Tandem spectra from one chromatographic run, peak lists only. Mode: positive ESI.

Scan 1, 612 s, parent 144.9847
mass_to_charge: [121.9660, 144.9813, 131.9595, 106.9831, 98.9526]
h: [100, 21, 12, 5, 3]

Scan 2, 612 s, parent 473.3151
mass_to_charge: [471.3307, 473.3172, 98.9817, 250.1869, 313.2682, 303.0981, 267.1440, 267.1750, 459.4266, 471.2239, 427.3067, 445.2646]
h: [100, 17, 12, 6, 6, 5, 5, 5, 4, 4, 3, 3]

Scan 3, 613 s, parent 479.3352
mass_to_charge: [98.9834, 311.1346, 124.9382, 87.0424, 451.2098, 304.2662, 477.3012, 437.9719, 459.2847, 95.0784, 436.7821, 465.3764, 312.1432, 351.1430, 419.2318, 474.5729, 121.0984, 432.0443]
h: [100, 54, 42, 28, 26, 25, 25, 21, 20, 19, 19, 19, 18, 18, 16, 16, 15, 14]

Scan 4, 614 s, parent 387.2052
mass_to_charge: [385.2554, 385.2864, 341.2000, 371.2225, 168.0867, 132.0920, 342.2029, 328.9685, 218.1438]
h: [100, 74, 61, 27, 23, 21, 20, 19, 18]

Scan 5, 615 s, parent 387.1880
mass_to_charge: [341.1965, 385.2557, 384.9336, 253.9601, 305.2695, 166.9286, 341.0709, 371.2519, 345.8960]
h: [100, 76, 17, 15, 15, 15, 14, 12, 11]

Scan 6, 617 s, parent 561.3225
mass_to_charge: [559.3777, 561.3228, 559.5195, 559.5598, 108.0867, 90.9777, 163.1449, 491.0480, 282.2839, 559.8012, 189.1662, 265.2450, 319.1554, 331.2204, 491.1136, 517.3389, 109.0980, 263.2256, 393.3059, 495.3087, 536.3597, 515.3199, 516.3195, 556.4880, 437.1746, 516.9474, 227.9538, 374.9955]
h: [100, 68, 21, 15, 7, 6, 5, 5, 5, 5, 4, 4, 4, 4, 4, 4, 4, 4, 4, 4, 4, 4, 4, 4, 3, 3, 3, 3]

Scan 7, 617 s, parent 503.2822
mass_to_charge: [503.2829, 457.2796, 399.2310, 501.4183, 411.2730, 129.0567, 123.0841, 361.1711, 288.1231, 336.2231, 387.2379, 501.3479, 333.0166, 396.9892, 447.1299, 458.8060, 500.9555]
h: [100, 22, 6, 6, 5, 5, 5, 5, 5, 5, 5, 4, 4, 4, 4, 4, 3]

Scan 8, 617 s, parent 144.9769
mass_to_charge: [121.9643, 131.9610, 123.9616]
h: [100, 33, 5]

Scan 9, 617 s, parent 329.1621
mass_to_charge: [326.3803, 133.0814, 282.2779, 327.3890, 261.1412, 159.9655, 184.2068, 217.1946, 80.9466, 85.0309, 208.1410, 325.0774, 261.1115, 283.1527, 264.8925, 278.9996]
h: [100, 60, 60, 60, 55, 53, 53, 53, 49, 45, 45, 43, 40, 40, 34, 32]

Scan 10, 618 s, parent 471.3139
mass_to_charge: [185.1902, 147.0844, 132.0890, 401.3146, 468.9743, 430.9917, 300.9975, 387.0057, 427.3265]
h: [100, 97, 90, 82, 79, 72, 54, 49, 44]

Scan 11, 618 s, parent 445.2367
mass_to_charge: [445.2423, 443.3029, 399.2319, 83.0884, 283.1584, 180.1078, 140.0450, 322.9781, 338.3482, 443.2631, 341.2071, 249.1826, 370.1514, 443.0144, 309.0627, 406.9164, 208.0338, 389.2498]
h: [100, 35, 12, 8, 7, 7, 6, 6, 5, 5, 5, 5, 5, 5, 4, 4, 4, 3]

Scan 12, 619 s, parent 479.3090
mass_to_charge: [311.1306, 106.9653, 96.9171, 237.0591, 436.3618, 465.4586, 187.1324, 477.2767, 98.9834, 395.0217, 465.4011, 221.1603, 476.2370, 181.0023, 397.0300]
h: [100, 78, 70, 70, 61, 54, 52, 52, 48, 43, 43, 39, 39, 35, 35]

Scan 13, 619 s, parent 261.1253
mass_to_charge: [90.9751, 218.1456, 202.1466]
h: [100, 65, 53]

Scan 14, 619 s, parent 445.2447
mass_to_charge: [445.2408, 443.3260, 443.3000, 399.2289, 88.0464, 442.9746, 165.1625, 342.2055, 295.1882, 400.2066, 341.1956, 400.2506]
h: [100, 28, 15, 11, 5, 4, 4, 4, 4, 4, 4, 4]

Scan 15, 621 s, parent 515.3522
mass_to_charge: [515.3537, 513.4696, 101.0705, 470.3285, 512.5049, 451.9271, 467.6908, 455.0492, 274.8060, 171.1352, 176.9544, 402.9543, 256.2618, 186.1268, 502.3959, 458.3425, 513.4244, 512.4010, 457.3437, 469.3184, 473.2376, 472.2319, 423.2702, 426.7934, 443.3112]
h: [100, 8, 6, 6, 5, 5, 5, 5, 4, 4, 4, 4, 3, 3, 3, 3, 3, 3, 3, 3, 3, 3, 2, 2, 2]

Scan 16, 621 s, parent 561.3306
mass_to_charge: [561.3271, 559.3750, 559.5191, 515.3275, 282.2794, 263.2363, 310.3171, 121.1056, 559.7996, 347.3268, 158.9622, 450.9846, 265.2484, 509.6131, 539.7762, 222.1912, 256.1222, 320.0730, 516.3105, 115.0763, 309.7115, 519.2684, 227.1241, 540.9911, 479.3135, 559.5662, 558.7680, 227.0900]
h: [100, 63, 18, 8, 8, 6, 5, 5, 5, 5, 4, 4, 4, 4, 4, 3, 3, 3, 3, 3, 3, 3, 3, 3, 3, 3, 3, 3]

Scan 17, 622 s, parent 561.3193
mass_to_charge: [559.3798, 561.3228, 559.5212, 515.3126, 161.1313, 511.7103, 310.3150, 387.6512, 124.0827, 250.1369, 282.2772, 557.3260, 167.0637, 186.1251, 199.0649, 393.2140, 537.9142, 516.3183, 333.1081, 183.0660, 210.1602, 137.1327, 378.8747, 459.5121, 115.1110, 437.1988, 496.2953, 497.0103]
h: [100, 74, 36, 9, 6, 6, 5, 5, 5, 5, 5, 5, 5, 5, 4, 4, 4, 4, 4, 4, 4, 3, 3, 3, 3, 3, 3, 3]

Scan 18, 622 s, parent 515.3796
mass_to_charge: [369.9555, 513.3569, 226.9588, 508.9822, 296.1628, 451.2973, 487.3146, 210.0208, 512.4472, 444.9743, 472.9607, 512.9377, 350.2020, 206.0981, 211.1335, 512.4909, 494.1242, 474.9999, 489.8058, 513.4446]
h: [100, 95, 90, 82, 72, 67, 62, 60, 60, 57, 57, 57, 55, 52, 52, 52, 47, 42, 42, 42]

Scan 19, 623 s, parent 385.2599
mass_to_charge: [383.2765, 103.0766, 283.1421, 217.9295, 319.1832]
h: [100, 24, 22, 15, 14]

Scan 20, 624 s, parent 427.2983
mass_to_charge: [427.3022, 90.9754, 424.4670, 425.2880, 425.3603, 337.1674, 165.0933, 177.1121, 133.0888, 425.1364, 83.0848, 285.1421]
h: [100, 9, 7, 7, 7, 6, 5, 4, 4, 4, 3, 3]

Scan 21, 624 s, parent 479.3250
mass_to_charge: [479.3226, 98.9851, 476.9845, 436.9961, 431.3513, 142.9489, 311.1137, 270.3118, 267.1684, 476.3489, 461.4432, 398.9826, 101.0980, 435.9736, 124.9377, 440.0066, 477.4032, 476.4446, 477.2900, 99.9896]
h: [100, 10, 5, 4, 4, 4, 4, 4, 3, 3, 3, 3, 3, 3, 3, 3, 3, 2, 2, 2]

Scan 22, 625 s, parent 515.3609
mass_to_charge: [515.3575, 283.2563, 512.2591, 309.3072, 304.9842, 413.2720, 500.5272, 101.0525, 104.0326, 469.3085, 479.3356, 513.5032, 512.5030, 264.2636, 283.0098, 513.6116, 140.9767, 157.1222, 457.3415, 217.0443, 513.3192, 230.1641, 411.2849, 329.2061, 339.1411, 460.2414, 159.0074, 465.2153]
h: [100, 9, 6, 5, 5, 5, 5, 5, 5, 5, 5, 5, 5, 4, 4, 4, 4, 4, 4, 4, 4, 4, 4, 3, 3, 3, 3, 3]

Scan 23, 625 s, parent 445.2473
mass_to_charge: [399.2283, 443.2959, 443.3307, 422.9671, 140.0643, 443.2581, 401.2174, 443.4372, 184.0894, 216.9034, 425.2328, 207.0323, 276.9439, 402.9647, 443.2123, 353.2272, 413.2429]
h: [100, 79, 43, 25, 21, 20, 18, 18, 15, 15, 15, 15, 15, 14, 14, 12, 12]

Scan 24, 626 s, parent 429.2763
mass_to_charge: [427.3000, 226.9556, 90.9719, 291.1800, 86.0399, 151.0804, 158.9605, 173.0887, 180.1101, 134.0166, 386.2239, 427.2639, 426.8927, 201.1257, 427.2229, 165.0914]
h: [100, 8, 8, 8, 7, 6, 6, 6, 6, 6, 6, 5, 4, 4, 4, 4]

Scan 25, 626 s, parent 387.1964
mass_to_charge: [387.1985, 385.2529, 341.1881, 302.1164, 304.9949, 372.2378, 224.0643, 340.3756, 221.9888, 319.0390, 344.9917, 283.1472, 385.1779]
h: [100, 38, 11, 6, 5, 5, 4, 4, 4, 4, 4, 4, 3]

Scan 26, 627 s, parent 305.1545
mass_to_charge: [303.1467, 113.0632, 257.1754, 216.1085, 125.0694, 303.1042, 285.3038, 101.0770, 285.1463]
h: [100, 45, 41, 40, 37, 36, 32, 30, 27]

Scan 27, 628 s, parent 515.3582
mass_to_charge: [515.3533, 512.5062, 512.4052, 513.5171, 469.3022, 470.4339, 467.3565, 445.3908, 458.3340, 482.2561, 411.2582, 335.2281, 230.1231, 386.9585, 456.0174, 461.2517, 386.3724, 513.2615, 511.9949, 513.3865, 99.0766, 228.2341, 269.1890, 504.5872]
h: [100, 12, 7, 6, 5, 5, 4, 4, 4, 4, 3, 3, 3, 3, 3, 3, 3, 3, 3, 3, 2, 2, 2, 2]

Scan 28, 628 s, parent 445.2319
mass_to_charge: [445.2384, 443.3016, 400.2486, 421.3226, 443.2108, 353.2266, 399.2092, 165.0911, 443.3403, 149.0896, 341.1917, 388.9467]
h: [100, 13, 10, 8, 7, 6, 6, 5, 4, 4, 4, 3]

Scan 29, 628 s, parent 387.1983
mass_to_charge: [387.2001, 385.2545, 341.2030, 89.0597, 384.9797, 283.1489, 342.2041, 251.0067, 338.3405, 367.2615, 342.1301, 90.9737, 385.2060]
h: [100, 19, 10, 5, 4, 4, 4, 4, 4, 3, 3, 2, 2]

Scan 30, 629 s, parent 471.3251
mass_to_charge: [471.3296, 441.4939, 115.1049, 205.1178, 184.8864, 469.3407]
h: [100, 7, 4, 4, 4, 3]

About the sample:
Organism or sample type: Homo sapiens
Acquired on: maXis
Study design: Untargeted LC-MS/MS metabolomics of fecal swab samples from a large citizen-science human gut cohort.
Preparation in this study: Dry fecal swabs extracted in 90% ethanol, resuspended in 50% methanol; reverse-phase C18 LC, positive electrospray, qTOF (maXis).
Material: feces
Extract: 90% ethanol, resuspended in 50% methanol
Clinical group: unhealthy (not otherwise specified)
Study: AmericanGut3K dataset
